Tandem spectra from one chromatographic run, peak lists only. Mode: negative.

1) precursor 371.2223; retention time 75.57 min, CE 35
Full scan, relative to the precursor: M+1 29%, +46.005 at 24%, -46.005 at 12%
259.171/0.04 336.122/0.03 353.233/1.00 355.349/0.06

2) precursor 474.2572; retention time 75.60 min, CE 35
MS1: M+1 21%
196.051/0.03 277.296/1.00 278.299/0.62 440.194/0.04 457.479/0.05

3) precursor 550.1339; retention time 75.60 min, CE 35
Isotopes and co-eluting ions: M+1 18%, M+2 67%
177.818/0.03 201.895/0.17 219.941/0.82 242.956/0.05 445.707/0.03 454.222/1.00 465.302/0.07 478.256/0.04 491.157/0.10 496.315/0.03 504.419/0.10 512.198/0.13 514.306/0.72 531.511/0.06 532.177/0.08 533.208/0.13 535.607/0.03

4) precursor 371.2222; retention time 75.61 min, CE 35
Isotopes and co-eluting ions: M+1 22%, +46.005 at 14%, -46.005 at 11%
299.137/0.04 309.368/0.03 311.364/0.03 325.070/0.05 353.309/1.00 355.118/0.05

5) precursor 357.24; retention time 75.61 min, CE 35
269.270/0.04 283.231/0.03 299.131/0.04 311.003/0.04 313.131/0.06 321.266/0.03 323.063/0.06 339.254/1.00 341.321/0.18

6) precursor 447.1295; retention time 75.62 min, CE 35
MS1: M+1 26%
148.988/0.53 151.015/0.05 159.049/0.20 180.948/0.06 241.180/0.11 267.104/0.17 290.991/0.07 336.377/0.04 339.049/0.11 347.160/1.00 349.126/0.09 364.115/0.19 367.161/0.13 372.945/0.08 375.022/0.08 384.176/0.11 385.252/0.12 389.386/0.29 390.030/0.14 393.070/0.04 400.359/0.08 401.059/0.32 403.285/0.43 404.182/0.05 405.173/0.12 408.315/0.13 409.480/0.11 411.100/0.40 412.117/0.28 417.178/0.90 418.212/0.56 420.467/0.06 429.115/0.62 430.267/0.15 431.402/0.47 432.160/0.73

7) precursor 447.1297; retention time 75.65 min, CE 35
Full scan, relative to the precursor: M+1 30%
149.026/0.32 178.828/0.07 218.041/0.05 241.197/0.17 297.272/0.04 310.247/0.04 347.158/0.64 348.088/0.11 367.225/0.10 376.048/0.04 383.354/0.08 384.464/0.04 387.044/0.10 400.177/0.16 408.302/0.05 411.224/0.52 412.320/0.06 417.323/1.00 429.388/0.05 430.372/0.06 431.395/0.12 432.291/0.26 433.509/0.13

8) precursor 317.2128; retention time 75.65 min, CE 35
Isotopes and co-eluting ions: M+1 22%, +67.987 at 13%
299.314/1.00

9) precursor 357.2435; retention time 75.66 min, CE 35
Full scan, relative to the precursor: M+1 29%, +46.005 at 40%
242.943/0.05 313.196/0.04 321.191/0.08 339.260/1.00 341.337/0.19

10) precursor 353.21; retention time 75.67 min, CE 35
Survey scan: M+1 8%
243.208/0.06 259.285/0.09 307.225/0.05 309.278/0.09 317.148/0.05 335.287/1.00 337.289/0.25

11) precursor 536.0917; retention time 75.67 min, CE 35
243.137/0.07 243.887/0.06 245.055/0.05 246.012/0.09 257.916/0.13 261.831/0.07 312.987/0.03 339.148/0.04 356.327/0.13 358.223/0.03 366.059/0.06 372.402/0.04 448.108/0.05 459.809/0.05 462.551/0.05 482.096/0.13 490.003/0.10 491.166/0.05 492.600/0.04 498.061/0.13 500.004/1.00 507.563/0.07 517.657/0.05 518.430/0.03

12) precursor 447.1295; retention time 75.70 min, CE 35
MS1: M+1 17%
148.905/0.44 149.818/0.10 158.897/0.27 178.965/0.18 201.002/0.04 225.038/0.04 232.967/0.04 338.188/0.07 341.709/0.05 347.189/0.89 348.170/0.15 362.118/0.03 386.389/0.04 391.155/0.05 398.797/0.06 400.702/0.06 403.015/0.05 404.480/0.04 405.382/0.05 409.179/0.09 411.344/0.18 412.089/0.06 415.401/0.04 417.333/1.00 418.253/0.10 428.186/0.04 429.160/0.42 431.479/0.25 432.176/0.38 433.354/0.07 438.432/0.09

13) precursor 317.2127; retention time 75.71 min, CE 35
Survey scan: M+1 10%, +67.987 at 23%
299.292/1.00 301.301/0.03

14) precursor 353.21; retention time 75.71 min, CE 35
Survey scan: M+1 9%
241.208/0.03 255.100/0.04 259.285/0.13 283.323/0.06 285.261/0.04 311.201/0.05 316.121/0.04 319.238/0.04 335.259/1.00 337.270/0.21

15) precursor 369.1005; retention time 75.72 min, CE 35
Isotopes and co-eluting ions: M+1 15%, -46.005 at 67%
323.200/1.00 350.801/0.12

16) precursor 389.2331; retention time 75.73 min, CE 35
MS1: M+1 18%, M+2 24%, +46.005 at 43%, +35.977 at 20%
132.855/0.06 157.135/0.10 173.129/0.03 187.032/0.05 205.083/0.11 226.962/0.03 230.003/0.03 233.229/0.25 242.980/0.11 245.202/0.07 247.157/0.28 259.316/0.06 261.314/0.16 273.188/0.07 275.203/0.62 284.087/0.04 285.356/0.06 289.099/0.48 299.138/0.03 301.186/0.07 305.108/0.10 315.118/0.42 327.295/0.13 329.159/0.15 331.099/0.10 334.060/0.10 337.365/0.07 343.107/0.33 344.806/0.26 353.286/0.25 356.108/0.03 357.261/0.04 370.867/1.00 372.431/0.16

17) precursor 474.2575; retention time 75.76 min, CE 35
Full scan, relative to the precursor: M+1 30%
277.346/1.00

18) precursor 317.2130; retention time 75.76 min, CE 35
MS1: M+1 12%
299.274/1.00 301.190/0.03

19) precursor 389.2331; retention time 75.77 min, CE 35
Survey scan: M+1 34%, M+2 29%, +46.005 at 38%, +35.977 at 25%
158.913/0.03 171.188/0.05 185.120/0.05 191.082/0.04 205.159/0.03 216.976/0.04 219.251/0.08 233.248/0.11 245.194/0.04 247.275/0.05 261.270/0.13 273.232/0.04 275.242/0.18 277.208/0.04 289.291/0.15 291.185/0.06 303.247/0.13 329.278/0.06 343.177/0.10 346.333/0.06 347.134/0.04 371.329/1.00 372.436/0.05

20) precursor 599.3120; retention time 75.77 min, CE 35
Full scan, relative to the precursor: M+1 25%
228.920/0.04 237.208/0.08 240.969/0.52 245.036/0.05 283.258/0.52 315.325/0.30 419.333/0.72 437.168/0.12 479.452/0.11 482.689/0.05 511.230/0.03 540.867/0.04 544.615/0.03 551.308/0.17 553.070/0.38 553.977/0.04 560.901/0.06 563.092/0.21 581.513/1.00 582.407/0.08

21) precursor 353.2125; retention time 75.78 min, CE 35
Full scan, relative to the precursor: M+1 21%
165.181/0.03 242.928/0.05 259.222/0.20 265.319/0.06 281.153/0.05 295.787/0.03 297.295/0.03 305.228/0.04 309.301/0.07 311.244/0.04 317.264/0.05 335.286/1.00 336.096/0.06 337.303/0.22

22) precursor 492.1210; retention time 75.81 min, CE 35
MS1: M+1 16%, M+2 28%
454.192/0.34 455.305/0.22 456.240/1.00 457.375/0.03 474.232/0.03

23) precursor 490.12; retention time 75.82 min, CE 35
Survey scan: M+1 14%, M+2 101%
452.143/0.04 454.291/1.00

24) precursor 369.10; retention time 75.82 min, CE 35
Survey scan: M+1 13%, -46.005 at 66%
323.105/1.00 333.216/0.04 351.372/0.23

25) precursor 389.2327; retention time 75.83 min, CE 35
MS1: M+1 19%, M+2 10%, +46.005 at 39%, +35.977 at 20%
201.208/0.05 205.084/0.03 215.085/0.11 216.868/0.03 219.216/0.04 233.115/0.10 247.266/0.13 252.897/0.04 257.274/0.03 259.288/0.04 261.283/0.32 273.265/0.05 275.161/0.17 287.066/0.05 289.188/0.24 303.272/0.12 315.295/0.10 325.095/0.05 326.257/0.08 329.075/0.05 343.140/0.19 344.240/0.07 345.688/0.05 351.179/0.07 353.183/0.30 357.133/0.07 361.172/0.03 371.226/1.00 372.126/0.08 373.352/0.07 374.167/0.04 382.288/0.04

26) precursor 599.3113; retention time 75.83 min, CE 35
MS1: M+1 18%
230.865/0.04 241.097/0.37 244.885/0.08 269.041/0.03 329.118/0.06 397.450/0.06 419.349/0.59 437.497/0.17 479.257/0.19 492.570/0.04 503.185/0.16 514.893/0.05 525.956/0.03 553.599/0.06 555.623/0.15 561.368/0.04 563.251/0.14 569.074/0.06 581.327/1.00 584.061/0.10

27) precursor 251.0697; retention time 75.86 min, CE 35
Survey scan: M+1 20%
111.109/0.04 116.067/0.03 137.113/0.07 153.046/0.04 167.114/0.15 173.126/0.07 177.220/0.04 181.229/0.04 189.099/0.05 193.969/0.46 204.941/0.32 205.959/0.13 207.068/1.00 208.084/0.36 209.230/0.56 214.920/0.50 215.789/0.09 221.062/0.09 222.002/0.51 223.146/0.92 224.028/0.07 233.268/0.60 235.084/0.11 236.209/0.03

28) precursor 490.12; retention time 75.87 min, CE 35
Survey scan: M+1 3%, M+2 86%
452.346/0.03 454.267/1.00

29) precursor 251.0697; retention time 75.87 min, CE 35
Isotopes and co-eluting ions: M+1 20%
80.052/0.04 162.807/0.09 192.205/0.08 194.181/0.13 195.116/0.43 204.224/0.13 206.215/0.07 207.071/0.42 207.961/0.30 209.186/1.00 210.174/0.04 214.780/0.10 215.968/0.07 216.911/0.48 224.151/0.12 234.241/0.16 237.102/0.03

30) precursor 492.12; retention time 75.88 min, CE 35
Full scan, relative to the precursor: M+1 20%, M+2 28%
446.331/0.04 454.168/0.46 455.261/0.25 456.197/1.00 474.689/0.03

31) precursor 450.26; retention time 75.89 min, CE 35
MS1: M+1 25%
253.240/1.00 414.261/0.12 415.411/0.04 431.809/0.03

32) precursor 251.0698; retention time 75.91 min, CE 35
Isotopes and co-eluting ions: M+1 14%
133.130/0.11 135.177/0.04 146.050/0.06 149.112/0.04 150.912/0.06 160.878/0.11 167.137/0.05 178.006/0.08 181.130/0.08 185.128/0.05 194.057/0.08 195.226/0.12 206.094/0.21 207.191/0.33 208.047/0.74 214.896/0.64 216.052/0.08 220.178/0.08 220.865/0.06 221.917/0.34 223.175/1.00 233.154/0.29

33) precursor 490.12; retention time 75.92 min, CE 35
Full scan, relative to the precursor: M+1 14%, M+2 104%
452.306/0.03 454.274/1.00

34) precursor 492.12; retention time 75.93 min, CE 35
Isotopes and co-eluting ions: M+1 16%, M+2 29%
445.266/0.05 446.300/0.05 454.242/0.55 455.381/0.20 456.302/1.00

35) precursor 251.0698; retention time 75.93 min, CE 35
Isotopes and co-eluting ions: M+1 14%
98.053/0.05 99.033/0.06 107.041/0.05 110.978/0.08 145.908/0.06 152.904/0.10 157.097/0.08 160.886/0.11 162.861/0.14 164.178/0.10 178.079/0.06 180.082/0.18 193.099/0.13 194.129/0.24 195.098/0.35 196.091/0.06 207.983/0.72 209.223/1.00 210.237/0.15 214.870/0.11 216.914/0.87 223.269/0.29 224.115/0.26 233.918/0.68

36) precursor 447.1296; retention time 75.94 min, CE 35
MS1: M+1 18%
149.043/0.70 158.838/0.27 178.929/0.15 241.038/0.06 267.148/0.22 300.253/0.04 347.150/0.66 348.276/0.10 367.343/0.09 380.427/0.05 400.930/0.04 402.197/0.07 405.135/0.04 411.221/0.07 412.093/0.15 417.162/1.00 418.215/0.29 419.312/0.08 430.404/0.05 431.244/0.27 432.285/0.31 433.283/0.06

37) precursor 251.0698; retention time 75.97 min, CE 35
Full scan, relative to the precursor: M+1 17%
93.063/0.04 97.973/0.03 111.064/0.07 123.946/0.07 136.824/0.04 149.101/0.10 160.924/0.18 177.154/0.11 181.096/0.07 183.042/0.08 194.104/0.11 195.052/0.10 206.121/0.08 207.150/0.83 208.231/0.43 209.070/0.29 212.927/0.09 214.777/0.46 222.149/0.66 223.185/1.00 224.035/0.05 233.280/0.32 235.177/0.06

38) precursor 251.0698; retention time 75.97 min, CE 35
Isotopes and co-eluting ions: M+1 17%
109.877/0.04 124.936/0.09 145.883/0.03 162.923/0.11 180.950/0.05 183.129/0.07 195.196/0.10 207.964/0.35 209.187/1.00 210.218/0.21 214.949/0.24 215.835/0.11 216.926/0.64 223.031/0.24 224.000/0.40 233.280/0.21 234.036/0.16

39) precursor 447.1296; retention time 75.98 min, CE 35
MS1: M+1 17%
148.958/0.38 158.929/0.21 178.911/0.15 267.210/0.10 347.189/0.52 348.114/0.24 349.121/0.03 350.243/0.04 367.221/0.10 390.107/0.05 401.116/0.08 409.842/0.06 411.224/0.03 412.131/0.20 417.253/1.00 418.200/0.31 430.260/0.03 431.362/0.16 432.304/0.27 433.319/0.06

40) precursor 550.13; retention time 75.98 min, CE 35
201.807/0.20 219.856/0.72 244.024/0.03 274.979/0.03 341.957/0.06 371.344/0.03 423.072/0.04 454.241/0.84 457.760/0.07 459.972/0.15 487.506/0.06 496.352/0.06 499.117/0.06 504.233/0.07 506.619/0.03 512.213/0.18 514.033/1.00 532.238/0.13

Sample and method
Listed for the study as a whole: food metagenome, blank sample
Instrument: LTQ-FT (Thermo Fisher Scientific)
Run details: organism: food metagenome; food: Liquid milk
Data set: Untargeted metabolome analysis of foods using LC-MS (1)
